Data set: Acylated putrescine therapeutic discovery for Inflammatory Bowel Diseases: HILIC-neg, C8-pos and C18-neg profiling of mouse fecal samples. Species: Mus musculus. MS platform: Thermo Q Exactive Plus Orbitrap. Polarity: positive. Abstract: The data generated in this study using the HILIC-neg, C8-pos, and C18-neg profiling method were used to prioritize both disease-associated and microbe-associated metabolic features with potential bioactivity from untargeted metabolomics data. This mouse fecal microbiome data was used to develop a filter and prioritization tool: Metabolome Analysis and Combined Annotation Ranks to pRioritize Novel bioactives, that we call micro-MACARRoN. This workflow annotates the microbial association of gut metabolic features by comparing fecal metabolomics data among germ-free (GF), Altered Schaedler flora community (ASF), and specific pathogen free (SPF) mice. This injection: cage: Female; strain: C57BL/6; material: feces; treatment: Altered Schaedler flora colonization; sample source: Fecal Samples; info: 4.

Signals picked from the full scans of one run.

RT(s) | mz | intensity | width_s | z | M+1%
402 | 634.801 | 3.3e5 | 7 | - | -
403 | 527.067 | 3.2e5 | 11 | - | -
404 | 393.315 | 1.2e6 | 4 | 1 | 29
404 | 634.467 | 3.5e5 | 6 | - | -
405 | 450.431 | 1.1e6 | 4 | 1 | 32
405 | 580.434 | 6.5e5 | 4 | 1 | 34
405 | 833.481 | 3.6e5 | 4 | 1 | 60
405 | 591.417 | 5.7e5 | 17 | 1 | 43
405 | 619.791 | 3.7e5 | 6 | 3 | 93
405 | 658.473 | 2.4e5 | 5 | 3 | 105
405 | 561.159 | 2.2e5 | 6 | - | -
406 | 598.433 | 3.0e5 | 4 | - | -
406 | 644.132 | 2.4e5 | 7 | - | -
406 | 741.866 | 2.4e5 | 6 | 3 | 89
406 | 582.473 | 6.8e5 | 4 | 1 | 42
406 | 605.116 | 3.1e5 | 7 | 1 | 33
407 | 643.797 | 2.5e5 | 6 | - | -
407 | 727.526 | 2.8e5 | 6 | - | -
407 | 605.451 | 3.4e5 | 6 | - | -
407 | 712.515 | 3.1e5 | 7 | 3 | 112
407 | 629.122 | 2.2e5 | 6 | 3 | 137
408 | 590.441 | 3.4e5 | 7 | - | -
408 | 697.840 | 3.5e5 | 6 | - | -
408 | 727.191 | 2.3e5 | 6 | - | -
408 | 624.445 | 7.3e5 | 4 | 1 | 50
408 | 936.762 | 7.2e5 | 7 | - | -
408 | 854.630 | 2.2e5 | 8 | 2 | 90
409 | 602.436 | 3.1e5 | 6 | - | -
409 | 614.781 | 2.4e5 | 7 | 3 | 57
409 | 567.420 | 7.6e5 | 5 | - | -
409 | 575.765 | 3.1e5 | 8 | - | -
409 | 590.775 | 3.1e5 | 8 | - | -
409 | 957.736 | 2.3e5 | 5 | - | -
409 | 937.765 | 4.5e5 | 6 | - | -
409 | 698.174 | 4.0e5 | 5 | 3 | 66
409 | 569.432 | 1.4e6 | 10 | 1 | 32
409 | 653.453 | 1.0e6 | 9 | 1 | 44
409 | 813.513 | 7.2e5 | 7 | - | -
409 | 729.386 | 2.7e5 | 5 | 1 | 44
409 | 683.833 | 2.6e5 | 7 | 3 | 67
410 | 425.341 | 1.1e6 | 4 | 1 | 32
410 | 608.488 | 5.7e5 | 5 | 1 | 40
410 | 616.405 | 5.3e5 | 7 | - | -
410 | 661.398 | 4.7e5 | 5 | - | -
410 | 352.357 | 3.3e5 | 4 | 1 | 27
410 | 576.099 | 3.0e5 | 8 | - | -
410 | 1053.625 | 2.5e5 | 4 | - | -
410 | 424.333 | 7.4e5 | 4 | - | -
410 | 423.325 | 5.9e5 | 5 | - | -
410 | 668.489 | 3.5e5 | 7 | - | -
410 | 447.323 | 3.4e5 | 5 | 1 | 38
410 | 614.447 | 2.3e5 | 8 | - | -
410 | 585.431 | 5.2e5 | 6 | 1 | 39
410 | 683.498 | 4.2e5 | 7 | - | -
410 | 812.510 | 1.4e6 | 7 | - | -
410 | 657.433 | 1.1e6 | 4 | 1 | 43
410 | 433.331 | 8.4e5 | 9 | 1 | 38
410 | 635.451 | 5.1e5 | 4 | 1 | 66
410 | 399.389 | 5.0e5 | 5 | - | -
410 | 667.415 | 4.7e5 | 5 | 1 | 43
410 | 811.607 | 3.3e5 | 9 | - | -
410 | 832.617 | 3.0e5 | 8 | - | -
410 | 814.515 | 2.4e5 | 7 | - | -
411 | 561.089 | 3.0e5 | 9 | - | -
411 | 442.367 | 2.3e5 | 4 | 1 | 33
411 | 683.164 | 3.8e5 | 6 | - | -
412 | 810.604 | 6.4e5 | 10 | - | -
412 | 455.313 | 2.8e5 | 11 | - | -
412 | 833.119 | 2.6e5 | 7 | 1 | 29
413 | 413.377 | 4.2e5 | 4 | 1 | 30
413 | 668.823 | 4.2e5 | 9 | - | -
413 | 639.473 | 4.1e5 | 9 | - | -
413 | 423.344 | 2.7e5 | 4 | 1 | 30
413 | 561.425 | 2.6e5 | 9 | - | -
413 | 453.370 | 6.4e5 | 5 | 1 | 32
413 | 546.748 | 4.6e5 | 10 | 3 | 57
413 | 654.483 | 2.5e5 | 7 | - | -
413 | 654.148 | 4.5e5 | 8 | - | -
413 | 669.158 | 2.3e5 | 7 | - | -
414 | 546.415 | 5.1e5 | 7 | - | -
414 | 399.347 | 2.3e5 | 5 | - | -
414 | 811.105 | 5.8e5 | 10 | - | -
414 | 639.139 | 4.4e5 | 7 | 1 | 33
415 | 599.447 | 6.7e5 | 2 | 1 | 45
415 | 439.354 | 3.0e5 | 5 | 1 | 42
415 | 575.670 | 2.2e5 | 5 | 2 | 35
415 | 653.814 | 3.9e5 | 7 | - | -
415 | 639.807 | 2.8e5 | 8 | - | -
415 | 746.538 | 2.4e5 | 7 | - | -
415 | 564.663 | 2.3e5 | 6 | 2 | 36
415 | 761.548 | 2.3e5 | 8 | 3 | 76
415 | 663.479 | 2.2e5 | 8 | - | -
416 | 834.485 | 3.3e5 | 5 | - | -
416 | 624.464 | 3.9e5 | 7 | 3 | 111
417 | 833.481 | 6.4e5 | 5 | - | -
417 | 663.145 | 2.7e5 | 6 | - | -
417 | 732.532 | 2.2e5 | 6 | - | -
417 | 746.873 | 3.1e5 | 7 | - | -
417 | 610.456 | 2.5e5 | 8 | - | -
417 | 732.197 | 3.1e5 | 7 | - | -
418 | 609.788 | 4.1e5 | 8 | - | -
418 | 516.478 | 2.9e5 | 4 | - | -
418 | 731.863 | 3.0e5 | 7 | 1 | 41
419 | 400.378 | 7.8e5 | 3 | 1 | 25
419 | 449.154 | 4.5e5 | 79 | - | -
419 | 610.122 | 4.0e5 | 9 | - | -
419 | 717.187 | 3.4e5 | 7 | 3 | 118
419 | 419.329 | 2.8e5 | 4 | - | -
419 | 405.333 | 2.2e5 | 4 | - | -
419 | 682.577 | 2.7e5 | 5 | 1 | 54
419 | 884.153 | 2.5e5 | 9 | 1 | 27
420 | 702.512 | 4.0e5 | 8 | 3 | 109
420 | 595.112 | 4.4e5 | 9 | 3 | 110
420 | 617.418 | 4.4e5 | 5 | 1 | 45
420 | 861.638 | 2.8e5 | 9 | - | -
420 | 371.352 | 2.6e5 | 4 | - | -
420 | 615.368 | 2.4e5 | 8 | - | -
421 | 393.334 | 1.2e6 | 4 | 1 | 26
421 | 603.450 | 5.4e5 | 5 | - | -
421 | 814.526 | 4.6e5 | 5 | 1 | 45
421 | 580.437 | 4.0e5 | 9 | - | -
421 | 883.652 | 2.2e5 | 8 | - | -
421 | 862.140 | 3.1e5 | 8 | 1 | 22
422 | 687.836 | 3.9e5 | 8 | 1 | 37
422 | 399.398 | 3.2e5 | 5 | - | -
422 | 579.462 | 2.6e5 | 4 | 1 | 54
422 | 405.313 | 2.2e5 | 5 | 1 | 35
422 | 421.383 | 8.0e5 | 4 | 1 | 35
422 | 608.432 | 6.3e5 | 4 | 1 | 37
422 | 440.397 | 6.0e5 | 5 | 1 | 17
422 | 755.560 | 4.4e5 | 4 | 1 | 35
422 | 404.410 | 4.3e5 | 3 | 1 | 32
422 | 411.323 | 3.3e5 | 4 | 1 | 26
422 | 973.804 | 3.3e5 | 3 | 1 | 68
422 | 580.771 | 4.1e5 | 8 | - | -
423 | 673.161 | 5.1e5 | 8 | 3 | 113
423 | 688.171 | 4.7e5 | 7 | 3 | 72
423 | 601.187 | 2.8e5 | 5 | 2 | 38
423 | 565.761 | 7.7e5 | 10 | 3 | 98
423 | 371.400 | 6.0e5 | 4 | 1 | 29
423 | 505.404 | 3.3e5 | 4 | - | -
423 | 447.383 | 3.2e5 | 4 | 1 | 27
423 | 732.684 | 2.9e5 | 5 | - | -
423 | 692.468 | 2.7e5 | 5 | 1 | 38
423 | 581.106 | 2.5e5 | 6 | - | -
423 | 553.440 | 2.2e5 | 4 | 1 | 39
423 | 464.410 | 5.2e5 | 4 | 1 | 37
423 | 469.365 | 4.9e5 | 4 | - | -
424 | 839.626 | 6.8e5 | 10 | 2 | 94
424 | 575.422 | 3.1e5 | 4 | 1 | 38
424 | 658.820 | 5.8e5 | 9 | 1 | 11
424 | 934.641 | 4.4e5 | 3 | 1 | 65
425 | 939.596 | 3.1e5 | 3 | 1 | 67
425 | 659.155 | 4.0e5 | 7 | - | -
425 | 590.180 | 2.4e5 | 8 | - | -
425 | 658.486 | 5.8e5 | 8 | - | -
425 | 766.220 | 2.7e5 | 7 | 3 | 106
425 | 751.210 | 2.8e5 | 6 | 1 | 45
425 | 589.929 | 2.2e5 | 6 | 2 | 82
426 | 568.167 | 2.4e5 | 7 | - | -
426 | 643.810 | 6.2e5 | 8 | 3 | 116
426 | 409.346 | 3.3e5 | 6 | 1 | 36
426 | 579.174 | 2.5e5 | 7 | - | -
426 | 252.045 | 2.2e5 | 32 | - | -
427 | 503.302 | 2.6e5 | 9 | - | -
427 | 765.886 | 2.3e5 | 8 | - | -
427 | 629.469 | 6.3e5 | 8 | - | -
427 | 736.534 | 3.5e5 | 7 | - | -
427 | 557.160 | 2.6e5 | 6 | 2 | 43
427 | 751.544 | 3.6e5 | 7 | 3 | 68
427 | 419.349 | 3.0e5 | 5 | - | -
428 | 629.135 | 5.8e5 | 9 | 1 | 33
428 | 498.346 | 3.4e5 | 10 | 1 | 33
428 | 522.392 | 2.2e5 | 4 | - | -
428 | 629.804 | 3.6e5 | 9 | - | -
428 | 913.174 | 2.5e5 | 9 | - | -
429 | 736.869 | 4.4e5 | 7 | 3 | 77
429 | 467.386 | 3.7e5 | 4 | 1 | 49
429 | 912.672 | 2.4e5 | 9 | - | -
429 | 416.410 | 9.4e5 | 5 | 1 | 25
429 | 422.368 | 8.5e5 | 5 | 1 | 17
429 | 399.383 | 6.3e5 | 5 | 1 | 27
429 | 614.460 | 6.2e5 | 9 | 3 | 94
429 | 397.415 | 5.6e5 | 4 | 1 | 25
429 | 546.154 | 2.3e5 | 7 | - | -
429 | 653.477 | 2.3e5 | 8 | - | -
430 | 721.859 | 4.7e5 | 7 | 3 | 106
430 | 439.354 | 3.4e5 | 5 | 1 | 30
430 | 615.442 | 2.3e5 | 7 | - | -
431 | 707.183 | 4.9e5 | 7 | - | -
431 | 416.388 | 3.0e5 | 3 | 1 | 34
431 | 534.896 | 2.5e5 | 5 | 2 | 74
431 | 453.370 | 4.4e5 | 9 | - | -
431 | 599.784 | 6.7e5 | 8 | 1 | 22
432 | 869.148 | 7.0e5 | 9 | - | -
432 | 615.948 | 2.3e5 | 6 | 2 | 39
432 | 890.659 | 2.9e5 | 7 | 2 | 104
432 | 600.118 | 5.9e5 | 10 | 3 | 98
432 | 707.518 | 5.3e5 | 8 | 3 | 66
432 | 453.333 | 3.7e5 | 4 | 1 | 26
